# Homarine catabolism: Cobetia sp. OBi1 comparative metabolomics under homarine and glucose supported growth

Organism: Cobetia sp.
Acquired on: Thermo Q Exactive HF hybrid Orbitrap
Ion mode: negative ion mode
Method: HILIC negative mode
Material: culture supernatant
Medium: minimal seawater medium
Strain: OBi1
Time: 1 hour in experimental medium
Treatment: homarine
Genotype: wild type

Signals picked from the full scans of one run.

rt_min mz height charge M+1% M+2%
14.23 228.070 1.8e5 - - -
14.25 196.885 3.3e5 - - -
14.25 88.003 1.6e5 - - -
14.25 217.976 1.1e5 - - -
14.25 61.009 1.0e5 - - -
14.26 230.013 2.6e5 - - -
14.26 272.024 2.4e5 - - -
14.26 206.163 1.2e5 - - -
14.28 234.917 8.5e4 - - -
14.30 215.997 1.8e5 - - -
14.31 214.081 2.6e5 - - -
14.31 154.965 1.8e5 - - -
14.31 336.847 9.2e4 - - -
14.34 118.008 3.5e5 - - -
14.34 146.024 9.9e4 - - -
14.34 152.046 7.0e4 - - -
14.36 175.062 1.5e5 - - -
14.36 186.078 1.4e5 - - -
14.36 176.932 1.2e5 - - -
14.36 125.035 8.4e4 - - -
14.36 212.017 6.5e4 - - -
14.36 112.954 6.3e4 - - -
14.36 108.056 5.8e4 - - -
14.36 184.063 5.6e4 - - -
14.37 194.906 3.1e5 - - -
14.37 406.904 7.6e4 - - -
14.39 187.062 9.5e4 - - -
14.39 173.083 7.7e4 - - -
14.39 243.993 7.3e4 - - -
14.39 234.924 5.5e4 - - -
14.41 161.045 1.8e5 - - -
14.41 113.023 7.3e4 - - -
14.42 134.035 2.5e5 - - -
14.42 111.055 1.8e5 - - -
14.42 144.056 9.3e4 - - -
14.42 172.062 8.4e4 - - -
14.42 134.072 7.1e4 - - -
14.42 146.035 6.8e4 - - -
14.42 61.004 5.4e4 - - -
14.44 172.957 1.9e5 - - -
